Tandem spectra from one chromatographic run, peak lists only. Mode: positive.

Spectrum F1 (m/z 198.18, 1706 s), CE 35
82.916   0.641 | 92.971   0.311 | 94.958   0.390 | 97.040   0.777 | 107.081   0.276 | 121.036   0.424 | 128.118   0.304 | 156.855   0.304 | 162.969   0.412 | 179.989   1.000.

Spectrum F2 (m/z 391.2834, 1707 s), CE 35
149.138   1.000 | 150.090   0.129 | 167.858   0.256 | 278.816   0.339 | 279.881   0.440 | 366.155   0.614.

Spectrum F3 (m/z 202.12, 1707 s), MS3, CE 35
72.822   0.032 | 94.963   0.024 | 99.981   0.055 | 115.778   0.169 | 124.122   0.034 | 138.116   0.030 | 141.883   0.183 | 146.081   0.049 | 174.097   0.136 | 184.132   1.000.

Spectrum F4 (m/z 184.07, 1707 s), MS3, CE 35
84.639   0.021 | 94.984   0.105 | 95.685   0.028 | 123.778   0.359 | 142.019   1.000 | 156.182   0.420 | 166.097   0.524.

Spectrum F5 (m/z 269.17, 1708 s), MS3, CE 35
121.068   0.024 | 122.216   0.021 | 149.804   0.024 | 185.274   0.028 | 212.059   0.472 | 213.157   1.000 | 213.820   0.029 | 253.268   0.069.

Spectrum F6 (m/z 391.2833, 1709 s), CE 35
148.974   1.000 | 150.147   0.205 | 166.912   0.227 | 210.761   0.123 | 260.796   0.231 | 278.993   0.147 | 279.959   0.651 | 370.973   0.192 | 373.885   0.078.

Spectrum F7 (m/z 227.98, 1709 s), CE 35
186.855   1.000 | 209.051   0.081 | 210.154   0.302.

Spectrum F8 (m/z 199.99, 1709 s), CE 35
108.889   0.028 | 157.921   0.028 | 158.912   1.000 | 177.029   0.038 | 182.061   0.040 | 183.039   0.022.

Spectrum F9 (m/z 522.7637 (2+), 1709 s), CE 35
332.208   1.000 | 505.567   0.234 | 513.936   0.219 | 514.598   0.152 | 544.446   0.176 | 614.380   0.130 | 713.450   0.825 | 714.336   0.439 | 832.529   0.093 | 913.329   0.166.

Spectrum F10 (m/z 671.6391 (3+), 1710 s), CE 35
855.754   0.440 | 1946.214   0.468 | 1950.439   0.608 | 1964.261   0.302 | 1976.829   0.228 | 1979.513   1.000 | 1986.747   0.223 | 1991.486   0.397 | 1995.953   0.630 | 1999.755   0.264.

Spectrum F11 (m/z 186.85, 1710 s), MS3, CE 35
96.955   0.281 | 114.654   0.338 | 124.895   0.359 | 142.948   0.304 | 145.890   1.000 | 163.916   0.145 | 168.915   0.110.

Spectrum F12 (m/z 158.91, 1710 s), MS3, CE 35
96.845   1.000 | 114.866   0.293.

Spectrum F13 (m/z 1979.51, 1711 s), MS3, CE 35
1796.056   0.285 | 1903.604   0.611 | 1943.077   1.000 | 1951.960   0.816 | 1954.910   0.541 | 1960.193   0.476 | 1960.979   0.407 | 1962.466   0.279 | 1965.909   0.354 | 1974.428   0.816.

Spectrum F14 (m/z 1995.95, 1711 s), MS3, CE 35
1893.437   0.285 | 1906.950   0.738 | 1923.106   0.386 | 1932.771   1.000 | 1940.143   0.342 | 1962.358   0.242 | 1975.606   0.404 | 1983.633   0.357 | 1986.792   0.265 | 1992.185   0.294.

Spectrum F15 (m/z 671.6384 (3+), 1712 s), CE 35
304.253   0.221 | 573.497   0.315 | 637.642   0.166 | 702.037   0.264 | 847.159   0.294 | 855.792   1.000 | 856.621   0.475 | 1958.581   0.167 | 1972.453   0.153 | 1980.424   0.216.

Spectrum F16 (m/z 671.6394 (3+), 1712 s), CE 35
304.279   0.267 | 573.371   0.242 | 702.046   0.214 | 846.776   0.221 | 855.497   0.520 | 856.171   1.000 | 1910.425   0.813 | 1961.047   0.474 | 1962.508   0.249 | 1990.108   0.222.

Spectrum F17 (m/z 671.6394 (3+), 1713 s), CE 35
304.220   0.215 | 573.634   0.247 | 637.690   0.107 | 660.483   0.090 | 702.436   0.138 | 847.202   0.206 | 855.805   1.000 | 856.734   0.305 | 1966.089   0.110 | 1969.510   0.093.

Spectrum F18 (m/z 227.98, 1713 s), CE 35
168.016   0.024 | 186.905   1.000 | 191.039   0.036 | 193.170   0.028 | 196.913   0.027 | 210.233   0.120 | 211.017   0.052.

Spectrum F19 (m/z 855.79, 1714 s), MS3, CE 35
611.272   0.491 | 632.347   0.535 | 727.380   0.743 | 740.328   0.573 | 824.654   0.505 | 837.904   0.667 | 842.505   1.000 | 843.611   0.393 | 846.525   0.672 | 847.260   0.431.

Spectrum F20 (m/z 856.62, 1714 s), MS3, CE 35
369.200   0.146 | 612.177   0.265 | 633.462   0.323 | 717.982   0.141 | 727.449   0.334 | 740.371   0.247 | 838.385   0.298 | 842.651   0.283 | 843.574   0.359 | 847.369   1.000.

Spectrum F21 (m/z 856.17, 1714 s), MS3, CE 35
632.527   0.369 | 633.346   0.372 | 740.409   0.652 | 741.479   0.282 | 797.750   0.293 | 824.473   0.542 | 837.889   0.972 | 838.700   0.586 | 842.543   1.000 | 846.905   0.782.

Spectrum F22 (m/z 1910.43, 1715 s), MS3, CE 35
1568.900   0.125 | 1842.389   0.150 | 1844.675   0.378 | 1866.487   0.113 | 1877.016   0.107 | 1882.822   1.000 | 1883.444   0.358 | 1887.012   0.083 | 1895.336   0.091 | 1908.869   0.264.

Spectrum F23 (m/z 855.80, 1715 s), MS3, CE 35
541.549   0.257 | 611.454   0.546 | 632.489   0.385 | 740.479   0.528 | 824.866   0.300 | 838.201   0.811 | 842.554   1.000 | 843.501   0.322 | 846.385   0.511 | 847.049   0.808.

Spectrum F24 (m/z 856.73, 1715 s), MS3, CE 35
611.498   0.262 | 723.989   0.371 | 728.619   0.292 | 729.776   0.227 | 735.940   0.293 | 740.412   0.365 | 741.518   0.346 | 839.206   0.641 | 842.497   0.724 | 847.151   1.000.

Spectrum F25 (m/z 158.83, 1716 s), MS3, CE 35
96.868   1.000 | 114.913   0.477.

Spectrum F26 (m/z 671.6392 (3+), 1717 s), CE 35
304.197   0.175 | 573.549   0.272 | 702.214   0.137 | 846.919   0.182 | 855.715   1.000 | 856.627   0.220 | 1968.605   0.136 | 1990.081   0.203 | 1993.716   0.139 | 1999.523   0.425.

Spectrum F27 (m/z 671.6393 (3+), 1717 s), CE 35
573.592   0.438 | 847.130   0.328 | 855.482   1.000 | 856.131   0.988 | 1961.030   0.624 | 1963.495   0.633 | 1973.147   0.349 | 1988.221   0.606 | 1995.204   0.336 | 1998.486   0.997.

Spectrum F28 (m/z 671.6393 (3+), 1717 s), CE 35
304.130   0.175 | 573.617   0.236 | 702.275   0.194 | 846.899   0.161 | 855.734   1.000 | 856.569   0.144 | 1918.366   0.144 | 1962.231   0.616 | 1975.283   0.602 | 1997.912   0.139.

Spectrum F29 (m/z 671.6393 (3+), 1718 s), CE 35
304.267   0.160 | 574.184   0.191 | 856.186   1.000 | 1944.020   0.201 | 1954.329   0.164 | 1957.410   0.672 | 1963.721   0.192 | 1975.928   0.179 | 1986.115   0.171 | 1991.629   0.524.

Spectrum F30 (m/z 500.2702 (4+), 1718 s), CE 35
435.170   0.104 | 527.051   0.188 | 1882.966   0.158 | 1907.717   0.098 | 1928.178   0.088 | 1963.894   1.000 | 1970.663   0.080 | 1980.944   0.111 | 1981.965   0.138 | 1990.544   0.089.

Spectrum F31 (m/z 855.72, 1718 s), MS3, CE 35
611.279   0.485 | 632.261   0.365 | 727.082   0.229 | 740.356   0.481 | 837.390   0.151 | 838.286   0.217 | 842.522   1.000 | 844.599   0.180 | 846.563   0.478 | 847.493   0.237.

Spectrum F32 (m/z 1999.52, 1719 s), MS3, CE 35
1957.279   0.592 | 1973.606   0.440 | 1978.917   0.425 | 1979.590   0.415 | 1981.789   0.517 | 1982.609   0.955 | 1983.548   1.000 | 1987.104   0.735 | 1991.490   0.834 | 1997.081   0.385.

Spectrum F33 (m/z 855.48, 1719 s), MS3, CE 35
483.572   0.162 | 594.078   0.149 | 611.274   0.304 | 824.469   0.194 | 837.502   0.131 | 838.131   0.204 | 838.770   0.566 | 842.617   1.000 | 843.465   0.130 | 846.703   0.547.

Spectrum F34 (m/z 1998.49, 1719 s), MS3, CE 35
1898.247   0.655 | 1938.491   0.307 | 1940.012   0.359 | 1940.761   1.000 | 1944.202   0.314 | 1958.846   0.382 | 1960.191   0.621 | 1975.479   0.823 | 1984.914   0.271 | 1993.514   0.426.

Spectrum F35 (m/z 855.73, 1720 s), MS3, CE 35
597.484   0.420 | 605.635   0.330 | 614.032   0.238 | 654.481   0.350 | 735.524   0.436 | 740.142   0.607 | 824.715   0.381 | 838.381   0.939 | 842.453   1.000 | 847.070   0.866.

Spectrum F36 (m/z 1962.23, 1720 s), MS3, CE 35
1839.686   0.118 | 1864.926   0.121 | 1914.520   0.098 | 1916.110   0.214 | 1916.758   0.158 | 1927.177   0.209 | 1932.184   0.602 | 1948.228   1.000 | 1955.967   0.580 | 1957.789   0.083.

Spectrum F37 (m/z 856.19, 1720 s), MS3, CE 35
631.338   0.413 | 636.910   0.476 | 740.727   0.386 | 741.848   0.772 | 819.995   0.491 | 826.608   0.227 | 842.602   1.000 | 843.800   0.721 | 844.510   0.306 | 847.207   0.319.

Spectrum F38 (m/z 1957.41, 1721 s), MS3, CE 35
1722.829   1.000 | 1804.900   0.406 | 1823.615   0.543 | 1924.742   0.995 | 1932.135   0.785 | 1939.201   0.426 | 1942.564   0.854 | 1946.251   0.967 | 1947.442   0.808 | 1951.465   0.437.

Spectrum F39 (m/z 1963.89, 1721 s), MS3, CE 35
1793.421   0.425 | 1875.183   0.320 | 1894.205   0.366 | 1917.475   1.000 | 1924.262   0.529 | 1927.847   0.297 | 1943.776   0.633 | 1946.613   0.286 | 1953.844   0.391 | 1961.944   0.538.

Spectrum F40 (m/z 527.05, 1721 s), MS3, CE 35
186.235   0.389 | 267.177   0.732 | 272.088   1.000.

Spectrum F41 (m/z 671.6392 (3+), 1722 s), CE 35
855.472   0.512 | 856.218   0.260 | 1831.263   0.332 | 1933.528   0.274 | 1944.430   0.319 | 1967.530   0.258 | 1970.796   0.315 | 1984.879   0.280 | 1986.377   0.675 | 1996.697   1.000.

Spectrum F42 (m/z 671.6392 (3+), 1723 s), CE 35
855.747   0.274 | 1936.427   0.419 | 1955.616   0.234 | 1968.896   0.255 | 1972.676   0.253 | 1979.171   0.254 | 1980.615   0.173 | 1992.342   0.171 | 1993.801   0.365 | 1995.261   1.000.

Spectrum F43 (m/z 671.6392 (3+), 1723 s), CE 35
855.903   0.219 | 856.555   0.147 | 1901.974   0.141 | 1949.398   0.221 | 1951.823   0.255 | 1961.664   0.472 | 1981.591   1.000 | 1985.417   0.182 | 1987.048   0.304 | 1990.859   0.160.

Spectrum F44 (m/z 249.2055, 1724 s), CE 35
101.025   0.042 | 117.063   0.122 | 172.845   1.000 | 175.004   0.094 | 193.003   0.028 | 203.002   0.073 | 220.904   0.082 | 231.108   0.148.

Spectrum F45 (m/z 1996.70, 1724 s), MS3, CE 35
1937.995   0.097 | 1944.675   0.155 | 1962.879   0.108 | 1966.197   0.241 | 1967.157   0.179 | 1977.996   0.324 | 1979.624   1.000 | 1981.609   0.253 | 1991.193   0.112 | 1993.256   0.403.

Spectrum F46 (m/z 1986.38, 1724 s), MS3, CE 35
1888.941   0.520 | 1901.661   0.174 | 1938.175   0.231 | 1944.097   0.295 | 1947.305   0.270 | 1965.222   0.293 | 1966.128   0.417 | 1976.017   0.996 | 1978.082   1.000 | 1984.377   0.453.

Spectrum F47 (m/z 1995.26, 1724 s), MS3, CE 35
1859.419   0.167 | 1899.489   0.175 | 1950.123   0.253 | 1960.916   0.328 | 1962.404   0.201 | 1963.427   0.240 | 1969.490   0.206 | 1976.072   1.000 | 1982.738   0.190 | 1989.169   0.195.

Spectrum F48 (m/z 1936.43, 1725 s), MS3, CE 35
1833.983   0.163 | 1857.731   0.846 | 1861.784   0.574 | 1879.053   0.550 | 1881.226   0.948 | 1893.280   0.267 | 1904.179   1.000 | 1907.495   0.190 | 1917.375   0.164 | 1931.441   0.723.

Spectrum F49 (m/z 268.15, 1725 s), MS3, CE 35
212.134   1.000 | 252.163   0.101.

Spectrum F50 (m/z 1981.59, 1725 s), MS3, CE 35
1837.100   0.265 | 1853.513   0.342 | 1913.082   0.506 | 1927.968   0.307 | 1945.675   0.420 | 1960.026   1.000 | 1964.109   0.232 | 1970.194   0.444 | 1971.817   0.413 | 1978.234   0.579.

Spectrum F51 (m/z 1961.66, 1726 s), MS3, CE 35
1718.964   0.272 | 1893.484   0.348 | 1895.531   0.181 | 1908.729   0.205 | 1922.985   0.272 | 1936.990   0.265 | 1949.381   0.254 | 1951.603   0.450 | 1957.194   0.161 | 1960.005   1.000.

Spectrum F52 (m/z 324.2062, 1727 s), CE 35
212.146   0.032 | 268.138   1.000.

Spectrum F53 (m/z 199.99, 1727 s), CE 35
158.927   1.000.

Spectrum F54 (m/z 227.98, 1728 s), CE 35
186.943   1.000.

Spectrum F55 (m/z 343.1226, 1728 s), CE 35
227.710   0.568 | 309.509   0.704 | 324.989   1.000 | 326.097   0.647.

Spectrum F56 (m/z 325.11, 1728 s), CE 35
171.035   0.025 | 203.059   0.022 | 268.143   0.689 | 269.216   1.000 | 271.061   0.020 | 289.063   0.082.

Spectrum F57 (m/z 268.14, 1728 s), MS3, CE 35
212.139   1.000 | 252.109   0.057.

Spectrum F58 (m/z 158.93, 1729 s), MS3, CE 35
96.760   1.000 | 114.826   0.527 | 138.195   0.046.

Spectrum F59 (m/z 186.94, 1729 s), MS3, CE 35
81.364   0.050 | 96.944   0.244 | 114.877   0.309 | 124.891   0.780 | 129.035   0.032 | 142.925   0.304 | 145.820   1.000 | 163.753   0.038 | 169.161   0.031.

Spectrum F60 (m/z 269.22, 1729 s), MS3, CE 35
150.287   0.032 | 212.144   0.350 | 213.052   1.000 | 252.457   0.071 | 253.264   0.187.

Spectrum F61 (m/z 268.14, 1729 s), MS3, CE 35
128.834   0.030 | 166.299   0.033 | 184.123   0.024 | 212.120   1.000 | 252.474   0.113 | 253.213   0.030.

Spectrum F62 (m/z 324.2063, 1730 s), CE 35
212.191   0.021 | 268.213   1.000.

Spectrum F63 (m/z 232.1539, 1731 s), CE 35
84.889   0.461 | 173.057   1.000 | 185.908   0.021 | 190.966   0.093 | 214.049   0.065.

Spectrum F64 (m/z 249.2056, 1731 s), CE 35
82.981   0.061 | 100.938   0.095 | 116.979   0.065 | 173.055   1.000 | 175.864   0.140 | 193.002   0.065 | 194.956   0.070 | 207.122   0.039 | 230.211   0.041 | 231.032   0.410.

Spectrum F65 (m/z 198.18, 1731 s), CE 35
83.065   1.000 | 93.082   0.715 | 94.880   0.313 | 96.870   0.973 | 100.036   0.547 | 121.082   0.679 | 142.188   0.316 | 156.846   0.281 | 180.122   0.208 | 181.207   0.389.

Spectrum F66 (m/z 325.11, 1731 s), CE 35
268.154   0.673 | 269.241   1.000 | 270.857   0.045 | 307.332   0.021.

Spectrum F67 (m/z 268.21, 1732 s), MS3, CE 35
212.082   1.000 | 252.125   0.076.

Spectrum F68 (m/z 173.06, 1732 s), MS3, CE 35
84.991   1.000 | 154.992   0.149.

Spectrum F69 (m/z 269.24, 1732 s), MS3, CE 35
212.236   0.415 | 213.120   1.000 | 253.422   0.192.

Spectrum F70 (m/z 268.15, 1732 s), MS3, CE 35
115.369   0.036 | 212.137   1.000 | 220.347   0.027 | 252.135   0.104.

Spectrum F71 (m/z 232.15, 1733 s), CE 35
84.928   0.329 | 172.933   1.000 | 191.060   0.073 | 214.194   0.022.

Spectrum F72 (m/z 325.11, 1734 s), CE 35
162.898   0.061 | 263.228   0.037 | 268.190   0.420 | 269.259   1.000 | 288.995   0.068 | 297.099   0.055.

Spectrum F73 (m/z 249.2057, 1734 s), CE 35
114.114   0.096 | 116.961   0.267 | 123.041   0.064 | 134.956   0.082 | 160.064   0.056 | 172.980   1.000 | 175.072   0.319 | 193.244   0.081 | 211.242   0.080 | 230.780   0.138.

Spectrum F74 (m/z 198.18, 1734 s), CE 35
80.992   0.589 | 82.913   0.628 | 86.053   0.787 | 92.946   0.656 | 104.975   0.636 | 107.021   0.913 | 113.919   0.491 | 156.079   0.653 | 162.850   0.587 | 180.150   1.000.

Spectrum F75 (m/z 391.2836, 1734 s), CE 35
148.938   1.000 | 150.000   0.499 | 166.936   0.177 | 231.234   0.091 | 259.225   0.093 | 262.045   0.114 | 278.914   0.155 | 279.787   0.558 | 351.164   0.146 | 379.864   0.441.

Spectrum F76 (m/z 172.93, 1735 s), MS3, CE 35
84.937   1.000 | 154.702   0.073.

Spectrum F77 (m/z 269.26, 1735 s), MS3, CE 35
212.055   0.397 | 213.079   1.000 | 253.333   0.098.

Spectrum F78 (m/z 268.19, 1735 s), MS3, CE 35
183.138   0.031 | 212.091   1.000 | 212.826   0.042 | 253.108   0.054.

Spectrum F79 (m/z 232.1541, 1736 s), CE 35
84.955   0.339 | 143.955   0.036 | 154.809   0.033 | 173.056   1.000 | 190.934   0.088.

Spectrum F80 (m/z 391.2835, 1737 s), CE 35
149.014   0.954 | 149.927   0.276 | 167.002   0.232 | 168.012   0.543 | 259.033   0.328 | 262.070   0.395 | 279.323   0.712 | 280.194   1.000 | 332.030   0.190 | 374.333   0.390.

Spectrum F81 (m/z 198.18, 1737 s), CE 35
80.898   0.619 | 82.880   0.801 | 94.953   0.380 | 97.092   0.421 | 106.895   0.401 | 113.954   0.332 | 121.006   1.000 | 124.944   0.471 | 180.178   0.849 | 180.841   0.381.

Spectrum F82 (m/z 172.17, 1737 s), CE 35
112.926   0.026 | 130.930   1.000 | 154.101   0.169.

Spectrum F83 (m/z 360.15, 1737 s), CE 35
274.172   1.000 | 324.666   0.647 | 329.107   0.162 | 342.810   0.460 | 345.082   0.360.

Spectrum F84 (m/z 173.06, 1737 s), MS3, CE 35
84.940   1.000 | 154.816   0.206.

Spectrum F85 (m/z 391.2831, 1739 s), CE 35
149.151   0.574 | 167.001   0.243 | 261.107   0.060 | 279.880   0.594 | 306.912   0.071 | 335.789   0.277 | 359.740   1.000 | 364.267   0.089.

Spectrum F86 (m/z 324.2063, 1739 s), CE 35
268.138   0.257 | 269.265   1.000 | 288.917   0.033.

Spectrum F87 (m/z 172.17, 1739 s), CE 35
65.367   1.000 | 128.862   0.379 | 135.883   0.490 | 153.974   0.401.

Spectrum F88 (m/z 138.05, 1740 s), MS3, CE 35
109.892   1.000 | 111.109   0.302.

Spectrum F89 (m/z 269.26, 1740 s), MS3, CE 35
184.084   0.485 | 212.193   0.156 | 213.068   1.000 | 253.290   0.329.

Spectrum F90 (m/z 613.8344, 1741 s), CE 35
299.639   1.000 | 321.716   0.657.

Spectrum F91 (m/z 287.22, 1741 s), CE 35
175.131   0.659 | 184.929   0.864 | 186.999   0.587 | 196.930   0.267 | 246.006   0.328 | 269.230   1.000.

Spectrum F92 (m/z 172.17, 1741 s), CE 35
69.957   0.076 | 112.991   0.026 | 130.908   1.000 | 131.975   0.029 | 154.164   0.174.

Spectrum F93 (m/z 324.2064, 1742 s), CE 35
258.863   0.034 | 268.174   0.231 | 269.226   1.000 | 271.262   0.020 | 288.871   0.071 | 306.844   0.023.

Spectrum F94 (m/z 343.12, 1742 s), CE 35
300.314   0.418 | 309.380   0.460 | 324.635   1.000 | 325.844   0.673.

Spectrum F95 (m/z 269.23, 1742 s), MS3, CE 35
185.093   0.061 | 211.907   0.106 | 213.020   1.000 | 253.299   0.078.

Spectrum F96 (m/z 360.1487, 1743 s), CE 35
123.065   0.135 | 237.028   0.250 | 297.280   0.203 | 303.824   0.244 | 324.381   0.539 | 325.047   0.294 | 329.057   0.119 | 337.996   0.294 | 342.029   0.936 | 342.966   1.000.

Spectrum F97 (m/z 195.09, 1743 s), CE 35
132.987   0.042 | 138.056   1.000 | 138.885   0.020 | 151.064   0.024 | 153.851   0.042 | 177.136   0.066.

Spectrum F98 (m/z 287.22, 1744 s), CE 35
142.868   0.303 | 148.877   0.161 | 168.093   0.175 | 215.852   1.000 | 230.857   0.133 | 245.899   0.484 | 269.259   0.979 | 278.175   0.815.

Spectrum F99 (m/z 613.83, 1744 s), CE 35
575.302   1.000 | 583.397   0.319 | 586.716   0.099 | 596.356   0.129.

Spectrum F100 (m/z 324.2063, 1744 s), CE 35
213.097   0.021 | 268.192   0.171 | 269.182   1.000 | 288.937   0.069 | 307.288   0.054.

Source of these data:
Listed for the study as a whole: food metagenome, blank sample
MS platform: LTQ-FT (Thermo Fisher Scientific)
This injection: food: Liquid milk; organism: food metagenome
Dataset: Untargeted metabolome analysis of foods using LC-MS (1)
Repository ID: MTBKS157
